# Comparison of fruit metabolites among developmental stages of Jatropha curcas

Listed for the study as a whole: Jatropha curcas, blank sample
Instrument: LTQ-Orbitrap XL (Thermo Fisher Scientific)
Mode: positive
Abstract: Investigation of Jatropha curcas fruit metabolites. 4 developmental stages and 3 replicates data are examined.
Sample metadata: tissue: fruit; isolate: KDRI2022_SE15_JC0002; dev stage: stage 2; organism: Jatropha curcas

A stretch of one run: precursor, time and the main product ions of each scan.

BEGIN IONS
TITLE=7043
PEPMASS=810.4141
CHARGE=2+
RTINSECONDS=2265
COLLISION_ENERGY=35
666.0981 14
679.8248 26
680.5153 40
722.7037 13
736.6879 100
737.4832 17
788.1606 13
801.8729 37
802.4758 25
1065.3901 7
1164.4659 20
1165.4995 15
1221.5176 7
1222.5515 7
END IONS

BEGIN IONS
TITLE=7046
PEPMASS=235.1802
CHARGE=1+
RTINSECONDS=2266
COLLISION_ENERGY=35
86.0258 100
87.0663 6
END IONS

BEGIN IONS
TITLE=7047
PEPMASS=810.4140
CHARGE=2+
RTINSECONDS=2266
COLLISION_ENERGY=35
665.8823 9
666.5245 6
680.0539 44
681.0941 11
722.4300 7
723.1783 9
736.5999 100
737.5474 22
788.1072 16
801.7546 22
1065.5229 8
1164.5189 20
1165.5446 12
1221.4836 7
END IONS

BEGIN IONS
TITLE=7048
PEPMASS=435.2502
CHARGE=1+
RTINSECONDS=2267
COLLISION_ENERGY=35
169.0645 5
245.2642 13
263.1947 17
337.3762 65
416.4447 20
417.0728 100
END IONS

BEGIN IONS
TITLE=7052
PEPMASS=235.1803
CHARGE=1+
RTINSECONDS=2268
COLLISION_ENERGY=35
86.0430 100
87.0382 5
END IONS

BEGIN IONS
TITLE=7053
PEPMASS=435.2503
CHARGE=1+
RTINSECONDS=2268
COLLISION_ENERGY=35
169.0980 7
245.2463 12
263.2153 25
337.3351 64
416.4543 15
417.1019 100
END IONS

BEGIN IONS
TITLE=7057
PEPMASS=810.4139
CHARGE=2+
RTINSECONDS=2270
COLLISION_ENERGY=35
666.0569 24
679.8347 42
680.5853 55
722.6268 21
736.3450 100
737.1014 97
788.1327 26
793.1491 9
801.9899 14
1065.4104 15
1066.4980 8
1164.4327 32
1165.4828 19
1221.5745 13
END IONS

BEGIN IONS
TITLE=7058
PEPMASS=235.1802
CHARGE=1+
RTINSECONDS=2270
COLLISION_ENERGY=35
86.0496 100
END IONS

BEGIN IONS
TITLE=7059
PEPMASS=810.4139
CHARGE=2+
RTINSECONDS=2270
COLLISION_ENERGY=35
665.9250 8
666.5982 9
679.8474 29
680.5261 39
722.6823 14
736.6070 100
737.4511 24
788.5929 13
801.8443 38
802.5108 25
1065.4897 9
1164.4990 18
1165.4729 15
1221.4441 8
END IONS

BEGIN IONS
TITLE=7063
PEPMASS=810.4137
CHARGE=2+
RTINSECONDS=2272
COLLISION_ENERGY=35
665.8759 14
666.5939 11
679.8548 60
680.5474 45
722.5779 22
736.3511 100
737.0674 100
788.0938 24
793.1208 9
801.7495 23
1065.4913 12
1164.4589 34
1165.4440 18
1221.5697 12
END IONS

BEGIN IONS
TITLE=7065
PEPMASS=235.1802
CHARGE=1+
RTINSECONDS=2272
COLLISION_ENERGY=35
86.0362 100
87.0714 53
166.0728 29
END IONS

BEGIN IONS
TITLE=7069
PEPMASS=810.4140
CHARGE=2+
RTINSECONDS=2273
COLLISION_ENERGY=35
665.8417 12
666.5573 12
680.0511 78
681.0365 18
722.6369 19
736.3602 100
737.1185 86
788.1080 23
793.1974 8
801.9401 15
1065.3907 14
1164.4999 29
1165.4707 19
1221.5187 12
END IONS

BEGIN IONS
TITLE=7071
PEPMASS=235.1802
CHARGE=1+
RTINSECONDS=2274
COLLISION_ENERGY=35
86.0911 100
87.0589 52
166.0817 32
END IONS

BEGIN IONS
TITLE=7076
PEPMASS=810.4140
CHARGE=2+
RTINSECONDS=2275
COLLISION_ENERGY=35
665.8467 12
666.5418 14
680.0583 81
681.1327 15
722.6279 18
736.3156 87
737.0744 100
787.8306 13
788.5369 15
802.2288 18
1065.4382 13
1164.4886 32
1165.5078 17
1221.4678 12
END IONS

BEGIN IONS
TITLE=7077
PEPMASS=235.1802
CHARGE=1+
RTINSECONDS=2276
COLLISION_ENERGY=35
86.0353 100
87.0542 54
150.9842 5
166.1612 30
END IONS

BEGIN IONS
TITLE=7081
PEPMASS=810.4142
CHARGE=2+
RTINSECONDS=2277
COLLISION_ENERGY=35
666.1420 10
680.0726 46
680.9960 9
722.3594 7
723.1548 8
736.6144 100
737.4598 11
787.8052 9
788.5469 11
801.7620 12
1065.4878 8
1164.4607 18
1165.5708 10
1221.5166 8
END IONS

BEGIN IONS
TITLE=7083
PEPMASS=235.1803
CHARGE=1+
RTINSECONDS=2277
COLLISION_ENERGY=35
86.0526 100
87.0821 59
151.0529 4
166.1225 35
END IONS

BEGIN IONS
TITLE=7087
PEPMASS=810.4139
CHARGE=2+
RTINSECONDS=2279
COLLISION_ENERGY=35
665.7874 10
666.5509 16
679.8268 44
680.5064 53
722.6122 24
736.3414 100
737.0754 92
787.8261 16
788.5883 16
801.8646 24
1065.4592 11
1164.4075 30
1165.4449 20
1221.5195 14
END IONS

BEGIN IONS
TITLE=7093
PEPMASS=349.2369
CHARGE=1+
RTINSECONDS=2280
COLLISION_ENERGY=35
257.2020 10
275.2138 100
276.2032 15
293.1983 32
294.2007 4
END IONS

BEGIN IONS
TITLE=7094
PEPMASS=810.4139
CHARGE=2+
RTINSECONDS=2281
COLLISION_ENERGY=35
666.0733 13
680.0746 52
681.0529 12
722.6271 13
736.5802 100
737.7028 20
787.8471 9
788.5734 10
793.1850 6
801.9669 12
1065.4441 9
1164.4668 17
1165.5314 12
1221.4985 8
END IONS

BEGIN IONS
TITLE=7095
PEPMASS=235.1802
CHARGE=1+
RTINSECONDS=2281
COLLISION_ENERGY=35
86.0715 100
87.0758 58
166.0373 31
END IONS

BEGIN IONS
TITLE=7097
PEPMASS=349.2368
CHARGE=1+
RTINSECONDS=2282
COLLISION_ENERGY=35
257.2011 13
275.2204 100
276.1948 17
293.1759 34
294.3214 5
END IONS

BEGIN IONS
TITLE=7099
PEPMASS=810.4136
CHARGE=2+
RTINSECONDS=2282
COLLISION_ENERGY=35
666.0735 12
679.8936 28
680.5419 29
722.6273 12
736.5900 100
737.5624 16
787.8750 7
788.5979 9
793.2031 7
802.0447 8
1065.4025 8
1164.4816 19
1165.4812 12
1221.4801 8
END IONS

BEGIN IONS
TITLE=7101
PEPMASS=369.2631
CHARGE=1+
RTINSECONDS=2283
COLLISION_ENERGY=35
149.1506 6
151.1682 5
161.1881 5
165.1812 6
179.1836 5
241.3056 7
277.1929 100
295.1566 24
351.2358 51
END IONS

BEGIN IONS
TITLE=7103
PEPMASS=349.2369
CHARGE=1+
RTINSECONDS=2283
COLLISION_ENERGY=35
257.2044 10
275.2374 100
276.3024 16
293.2040 34
294.3304 4
END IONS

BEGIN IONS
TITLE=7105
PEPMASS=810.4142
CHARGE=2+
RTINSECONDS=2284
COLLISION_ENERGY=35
666.0861 14
679.7742 30
680.4997 30
722.6308 11
736.5912 100
737.5793 18
788.1046 16
793.6285 6
801.8172 13
994.4433 5
1065.4656 7
1164.4783 18
1165.6050 14
1221.4556 7
END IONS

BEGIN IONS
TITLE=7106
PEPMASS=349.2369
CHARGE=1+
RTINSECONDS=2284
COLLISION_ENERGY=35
257.2378 11
275.2359 100
276.2805 19
293.2054 33
294.1979 6
END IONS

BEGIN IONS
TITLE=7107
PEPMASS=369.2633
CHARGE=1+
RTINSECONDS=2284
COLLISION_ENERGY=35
161.1877 5
165.1888 6
179.1994 6
241.1994 7
259.1994 12
277.2279 100
295.3019 24
351.2305 51
END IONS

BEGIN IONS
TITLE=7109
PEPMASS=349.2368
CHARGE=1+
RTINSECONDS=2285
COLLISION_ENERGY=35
257.2123 10
275.2390 100
276.2609 16
293.2495 32
294.2964 6
END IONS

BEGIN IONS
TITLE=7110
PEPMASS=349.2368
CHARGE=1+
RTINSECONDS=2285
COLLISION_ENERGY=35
257.1892 10
275.2411 100
276.2285 20
293.2388 36
294.2154 7
END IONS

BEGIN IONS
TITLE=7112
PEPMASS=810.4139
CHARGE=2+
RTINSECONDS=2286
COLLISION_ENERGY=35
665.8427 8
666.4914 5
679.8519 30
680.5686 31
722.6391 15
736.5964 100
737.6001 18
787.8875 11
788.6890 8
801.8934 15
1065.4070 9
1164.4464 19
1165.4517 12
1221.4716 7
END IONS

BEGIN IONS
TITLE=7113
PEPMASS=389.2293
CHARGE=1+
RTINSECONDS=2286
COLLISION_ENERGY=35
315.2865 100
333.0199 7
335.1396 5
371.2411 37
379.8983 4
END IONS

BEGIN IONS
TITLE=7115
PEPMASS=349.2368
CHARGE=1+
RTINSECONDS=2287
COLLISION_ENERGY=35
257.2082 11
275.1965 100
276.2199 15
293.2173 35
294.1954 5
END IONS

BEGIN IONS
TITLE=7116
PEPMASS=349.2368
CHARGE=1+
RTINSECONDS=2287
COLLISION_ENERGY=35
257.1862 11
275.2704 100
276.2505 17
293.2283 37
294.2401 7
END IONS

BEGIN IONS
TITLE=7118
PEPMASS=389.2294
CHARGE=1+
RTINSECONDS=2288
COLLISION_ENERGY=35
236.0012 6
293.3135 6
296.9854 7
315.2264 100
316.3566 23
333.1833 10
336.1937 9
344.1856 10
346.0644 10
349.2732 10
361.3874 5
368.8241 8
371.2715 50
372.3679 14
END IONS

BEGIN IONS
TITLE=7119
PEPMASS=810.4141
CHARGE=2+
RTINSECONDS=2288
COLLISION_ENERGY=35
665.8764 15
666.5425 10
680.0781 95
722.6974 22
736.3589 100
737.0527 93
788.1145 31
793.2394 10
801.9862 66
1065.4944 17
1164.5225 41
1165.4854 19
1221.5305 16
1222.5636 10
END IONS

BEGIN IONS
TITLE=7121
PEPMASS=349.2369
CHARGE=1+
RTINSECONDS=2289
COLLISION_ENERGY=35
257.2426 10
275.2262 100
276.3130 14
293.1682 33
294.2104 5
END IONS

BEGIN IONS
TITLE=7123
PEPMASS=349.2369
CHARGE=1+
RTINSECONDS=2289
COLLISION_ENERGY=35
257.2331 11
275.2395 100
276.2515 18
293.1849 33
294.2164 7
END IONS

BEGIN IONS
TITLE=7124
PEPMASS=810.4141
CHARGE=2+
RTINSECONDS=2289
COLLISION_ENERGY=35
666.1827 16
680.0677 49
681.1305 9
722.3664 8
723.1718 8
736.5989 100
737.5777 15
787.8785 8
788.6255 9
801.7832 14
1065.3721 8
1164.5249 18
1165.5078 11
1221.5640 9
END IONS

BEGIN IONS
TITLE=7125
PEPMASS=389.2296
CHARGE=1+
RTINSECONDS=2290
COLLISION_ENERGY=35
315.1106 100
332.3029 4
335.2634 5
349.0888 5
356.9424 5
371.1905 34
372.0711 4
END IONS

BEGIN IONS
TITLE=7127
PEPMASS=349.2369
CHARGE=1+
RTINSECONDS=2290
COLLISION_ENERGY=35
257.2109 10
275.2618 100
293.2239 36
294.3166 5
END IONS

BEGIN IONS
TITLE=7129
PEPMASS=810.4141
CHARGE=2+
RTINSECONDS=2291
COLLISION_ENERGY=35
665.8089 8
666.5613 10
679.8085 26
680.5151 33
722.5655 12
736.5741 100
737.5368 23
788.0662 16
793.5901 8
801.8777 16
1065.4521 8
1164.4824 17
1165.4586 12
1221.5334 8
END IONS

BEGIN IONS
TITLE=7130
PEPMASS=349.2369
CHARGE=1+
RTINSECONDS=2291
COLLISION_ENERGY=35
257.2307 10
275.2023 100
276.2512 18
293.1790 35
294.1640 7
END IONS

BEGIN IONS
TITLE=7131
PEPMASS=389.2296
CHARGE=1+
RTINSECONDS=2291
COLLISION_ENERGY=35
297.0150 5
315.2355 100
331.7632 6
371.1609 53
371.9859 5
380.4670 7
END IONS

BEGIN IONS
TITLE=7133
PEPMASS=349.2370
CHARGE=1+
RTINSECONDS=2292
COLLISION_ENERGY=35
257.1743 10
275.2383 100
276.2263 15
293.2278 33
294.3156 4
END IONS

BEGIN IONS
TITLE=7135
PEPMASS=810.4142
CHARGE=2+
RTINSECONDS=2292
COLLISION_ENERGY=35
666.0924 14
679.8769 31
680.5701 27
722.3704 8
723.2385 10
736.6182 100
737.5045 17
787.9739 12
788.6517 6
801.7593 13
1065.4419 8
1164.4980 18
1165.5043 12
1221.5215 8
END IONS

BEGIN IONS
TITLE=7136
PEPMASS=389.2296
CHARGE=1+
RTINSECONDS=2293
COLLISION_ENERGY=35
254.8512 7
297.2806 8
311.1648 8
313.0931 12
315.2686 100
316.2120 8
325.0046 7
332.1874 11
340.3961 9
341.2769 10
357.1239 7
371.1868 44
372.3001 8
379.0543 6
END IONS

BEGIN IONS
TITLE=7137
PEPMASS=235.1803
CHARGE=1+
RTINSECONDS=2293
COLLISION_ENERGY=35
86.0697 100
87.0733 55
166.1330 30
END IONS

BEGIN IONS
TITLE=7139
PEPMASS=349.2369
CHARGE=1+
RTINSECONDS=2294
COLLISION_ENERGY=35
257.2309 10
275.2352 100
276.2140 14
293.2233 35
END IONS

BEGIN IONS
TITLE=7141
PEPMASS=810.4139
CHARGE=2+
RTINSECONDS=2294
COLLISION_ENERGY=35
666.0909 12
680.0251 52
681.0438 11
722.6292 12
736.5783 100
737.5388 18
788.1116 16
793.6036 7
801.7958 11
1065.4360 8
1164.4900 19
1165.4731 11
1221.4984 7
1222.6295 6
END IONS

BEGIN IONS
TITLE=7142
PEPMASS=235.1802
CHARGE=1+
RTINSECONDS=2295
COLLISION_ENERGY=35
86.0344 100
87.1189 6
END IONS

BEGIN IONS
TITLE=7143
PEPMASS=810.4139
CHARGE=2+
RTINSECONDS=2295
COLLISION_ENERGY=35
665.8680 7
666.5162 11
680.0981 56
681.0350 9
722.7438 13
736.6708 100
737.5154 17
788.2231 15
801.8352 38
802.5247 23
1065.5507 9
1164.4750 17
1165.5212 16
1221.5560 8
END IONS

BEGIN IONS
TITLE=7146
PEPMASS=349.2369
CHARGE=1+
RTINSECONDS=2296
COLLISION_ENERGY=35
257.2181 10
275.2379 100
276.3189 16
293.2026 34
294.3080 4
END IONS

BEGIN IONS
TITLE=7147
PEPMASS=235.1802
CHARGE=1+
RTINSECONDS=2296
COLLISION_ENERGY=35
86.0702 100
87.0926 6
END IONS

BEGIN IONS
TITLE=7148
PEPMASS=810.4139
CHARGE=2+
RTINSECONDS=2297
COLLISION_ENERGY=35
666.3669 21
679.8621 33
680.5325 52
722.6918 17
736.3849 48
737.0538 100
788.4969 19
802.0992 74
1065.4294 10
1066.4677 7
1164.5259 23
1165.5035 19
1221.5706 10
1222.5754 9
END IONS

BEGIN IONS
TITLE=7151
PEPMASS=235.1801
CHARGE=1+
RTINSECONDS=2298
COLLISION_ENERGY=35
86.0210 100
87.0087 6
END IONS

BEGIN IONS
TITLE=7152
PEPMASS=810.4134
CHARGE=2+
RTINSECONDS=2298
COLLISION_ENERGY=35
666.5457 7
680.0803 45
681.0775 12
722.3652 8
723.0842 8
736.6297 100
737.6138 19
788.0547 16
801.4264 6
802.1248 29
1065.4236 9
1164.4524 17
1165.5029 12
1221.5190 8
END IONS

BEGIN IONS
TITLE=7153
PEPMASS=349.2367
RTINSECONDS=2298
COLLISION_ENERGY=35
257.1892 10
275.2241 100
293.2734 35
END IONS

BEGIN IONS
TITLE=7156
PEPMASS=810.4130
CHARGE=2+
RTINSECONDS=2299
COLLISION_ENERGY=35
665.8488 12
666.5984 11
679.8958 55
680.5082 42
722.5927 20
736.3605 100
737.1302 86
787.8450 15
788.5685 18
801.9971 23
1065.3840 12
1164.4885 35
1165.4509 18
1221.4683 11
END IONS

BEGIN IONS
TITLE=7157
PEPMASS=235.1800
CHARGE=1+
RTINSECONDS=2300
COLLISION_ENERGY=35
86.0544 100
87.0572 6
END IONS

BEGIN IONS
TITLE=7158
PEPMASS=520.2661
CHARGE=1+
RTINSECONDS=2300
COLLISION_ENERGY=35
335.2830 100
336.2435 4
502.0964 11
END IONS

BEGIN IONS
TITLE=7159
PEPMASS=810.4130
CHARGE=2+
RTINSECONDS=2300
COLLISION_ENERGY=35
666.2086 17
679.7790 14
680.5016 56
722.8172 16
736.7980 100
737.5568 34
788.2932 15
788.9468 8
801.7801 11
802.4821 49
1066.4753 11
1164.4209 9
1165.4692 25
1222.5176 9
END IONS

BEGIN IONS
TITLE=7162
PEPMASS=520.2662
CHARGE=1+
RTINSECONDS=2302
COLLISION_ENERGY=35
335.2531 100
502.1083 8
END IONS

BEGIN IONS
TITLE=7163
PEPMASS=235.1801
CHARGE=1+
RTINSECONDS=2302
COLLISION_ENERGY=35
86.0627 100
87.0731 6
END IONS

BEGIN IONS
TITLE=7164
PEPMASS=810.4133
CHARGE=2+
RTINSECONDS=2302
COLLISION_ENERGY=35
666.1703 15
680.1231 57
680.9932 13
723.1507 12
736.1705 9
736.7766 100
737.5046 21
788.2211 15
801.7980 28
802.5118 35
1164.4427 16
1165.5297 20
1221.4971 9
1222.6185 9
END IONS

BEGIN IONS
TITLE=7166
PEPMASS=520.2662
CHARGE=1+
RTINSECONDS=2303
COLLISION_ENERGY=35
335.2426 100
502.0633 11
END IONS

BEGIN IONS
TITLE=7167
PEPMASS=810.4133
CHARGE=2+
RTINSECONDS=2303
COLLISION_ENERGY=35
666.1064 15
680.1072 55
681.0789 10
722.4988 10
723.1547 9
736.5744 100
737.5207 23
788.0922 17
793.1129 5
801.7749 11
1065.3936 8
1164.4158 20
1165.4771 12
1221.4807 9
END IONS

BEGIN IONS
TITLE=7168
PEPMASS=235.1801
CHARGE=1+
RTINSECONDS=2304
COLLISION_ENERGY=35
86.0370 100
87.0644 6
END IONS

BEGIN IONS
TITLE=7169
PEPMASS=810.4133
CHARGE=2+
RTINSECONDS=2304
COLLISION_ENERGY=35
666.1756 16
680.1390 55
680.9778 16
722.7756 11
736.6876 100
737.5285 30
788.1900 14
789.0075 8
802.1324 55
803.0266 8
1066.4178 7
1164.4058 15
1165.4766 18
1222.5808 9
END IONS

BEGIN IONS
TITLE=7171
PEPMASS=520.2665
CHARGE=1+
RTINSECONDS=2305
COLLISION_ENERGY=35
335.2763 100
336.2937 6
502.1772 9
END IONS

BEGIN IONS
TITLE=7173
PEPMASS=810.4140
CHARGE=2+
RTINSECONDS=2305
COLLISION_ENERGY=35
666.0513 23
679.8483 54
680.5908 47
722.6843 24
736.2863 100
737.0305 96
788.1049 28
793.3394 8
801.9336 28
1065.4332 12
1164.4366 30
1165.5295 17
1221.5643 14
1222.5063 9
END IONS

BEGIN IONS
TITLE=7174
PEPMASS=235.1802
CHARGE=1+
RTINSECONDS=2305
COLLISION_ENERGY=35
86.0620 100
87.0891 6
END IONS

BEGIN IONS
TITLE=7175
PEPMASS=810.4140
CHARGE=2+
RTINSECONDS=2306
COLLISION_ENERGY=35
666.1800 15
680.1304 46
681.0392 13
722.7250 14
736.7135 100
737.5287 21
788.1670 14
801.7703 28
802.5233 34
1066.4470 7
1164.5361 15
1165.5066 17
1221.5044 7
1222.5863 9
END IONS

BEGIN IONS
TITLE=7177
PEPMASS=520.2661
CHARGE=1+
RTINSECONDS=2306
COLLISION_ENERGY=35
335.2662 100
502.0681 10
END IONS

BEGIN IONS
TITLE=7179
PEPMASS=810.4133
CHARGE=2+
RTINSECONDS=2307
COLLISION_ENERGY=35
665.8492 8
666.5010 7
679.8521 30
680.5132 27
723.0751 11
736.5908 100
737.5239 21
788.0741 16
801.7559 14
1065.4508 8
1164.4049 19
1165.5096 11
1221.5336 7
1222.5383 6
END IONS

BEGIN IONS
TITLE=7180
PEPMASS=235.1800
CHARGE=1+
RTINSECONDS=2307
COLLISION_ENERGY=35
86.0349 100
87.1140 6
END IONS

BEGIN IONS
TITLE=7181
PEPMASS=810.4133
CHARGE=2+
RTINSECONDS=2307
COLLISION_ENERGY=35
666.5345 16
680.3443 72
722.7549 18
736.3265 51
737.0831 100
788.6481 16
801.5829 11
802.3639 67
1065.4148 9
1164.5198 20
1165.4840 19
1166.4733 8
1221.5034 8
1222.4769 9
END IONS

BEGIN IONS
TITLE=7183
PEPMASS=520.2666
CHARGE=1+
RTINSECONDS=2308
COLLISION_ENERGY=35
335.2820 100
502.1562 9
END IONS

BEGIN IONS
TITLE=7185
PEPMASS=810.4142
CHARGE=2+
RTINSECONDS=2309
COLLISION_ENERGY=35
665.8199 8
666.4330 7
680.0677 50
681.0218 12
722.6381 13
736.5721 100
737.5743 23
788.0891 12
801.6970 13
1065.3604 8
1164.4885 20
1165.5107 12
1221.4918 7
1222.4799 6
END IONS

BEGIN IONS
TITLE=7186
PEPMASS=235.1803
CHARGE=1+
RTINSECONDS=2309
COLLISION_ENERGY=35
86.0413 100
87.0613 7
END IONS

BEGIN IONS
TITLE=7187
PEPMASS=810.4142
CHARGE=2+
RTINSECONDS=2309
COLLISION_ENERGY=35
666.1476 13
679.9159 25
680.6262 37
722.7214 14
736.7444 100
737.5175 21
788.2153 11
801.7838 22
802.5049 35
1065.4020 7
1066.5138 7
1164.4451 14
1165.4550 18
1222.5139 8
END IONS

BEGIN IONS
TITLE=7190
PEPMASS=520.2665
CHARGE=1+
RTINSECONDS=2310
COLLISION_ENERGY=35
335.2433 100
336.3299 4
502.0643 12
END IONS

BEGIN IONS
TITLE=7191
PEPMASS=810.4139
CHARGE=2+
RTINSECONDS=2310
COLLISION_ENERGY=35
666.0743 11
680.0995 50
681.1589 10
722.6695 13
736.5630 100
737.5452 23
788.0558 17
793.2508 7
801.7585 13
1065.4152 7
1164.3999 18
1165.5139 15
1221.4716 8
1222.5024 6
END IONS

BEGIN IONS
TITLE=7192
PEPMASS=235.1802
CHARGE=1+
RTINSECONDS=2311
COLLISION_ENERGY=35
86.0264 100
87.1110 5
END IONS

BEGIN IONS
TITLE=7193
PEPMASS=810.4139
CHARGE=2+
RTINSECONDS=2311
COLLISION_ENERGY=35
666.5243 16
680.1891 76
681.1069 14
723.1310 15
736.4249 51
737.1122 100
788.2845 15
801.8491 38
802.5427 38
1066.4642 9
1164.4700 18
1165.4624 21
1221.5439 9
1222.5830 8
END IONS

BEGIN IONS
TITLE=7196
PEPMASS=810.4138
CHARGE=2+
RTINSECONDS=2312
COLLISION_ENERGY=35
666.0242 20
679.8193 42
680.5255 54
722.6203 20
736.3422 100
737.0585 91
788.0668 23
793.0850 9
801.8561 23
1065.4341 14
1164.4346 30
1165.4446 19
1221.5161 13
1222.4763 9
END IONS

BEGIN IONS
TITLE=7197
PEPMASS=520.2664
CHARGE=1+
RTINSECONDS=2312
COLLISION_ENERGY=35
335.2863 100
336.3176 4
502.2033 9
END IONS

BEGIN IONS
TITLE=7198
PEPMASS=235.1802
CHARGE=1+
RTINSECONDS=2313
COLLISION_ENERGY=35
86.0586 100
87.0386 6
END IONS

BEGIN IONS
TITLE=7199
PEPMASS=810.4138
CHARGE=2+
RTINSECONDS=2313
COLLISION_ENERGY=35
666.1398 15
680.1633 57
681.0767 10
722.7935 14
736.6667 100
737.4951 31
788.2463 12
793.5809 6
801.8411 30
802.5412 32
1066.4849 6
1164.4607 14
1165.4988 20
1222.5598 8
END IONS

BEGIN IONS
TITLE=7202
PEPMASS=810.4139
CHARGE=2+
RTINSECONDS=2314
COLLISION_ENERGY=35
665.8244 7
666.5286 8
680.0889 56
681.1326 9
722.6284 13
736.5790 100
737.4918 20
788.1795 16
802.1680 13
1065.5236 9
1164.4636 18
1165.4851 13
1221.4487 7
1222.5837 5
END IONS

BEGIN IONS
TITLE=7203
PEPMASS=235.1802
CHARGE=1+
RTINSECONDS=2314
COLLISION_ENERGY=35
86.0626 100
87.1279 6
END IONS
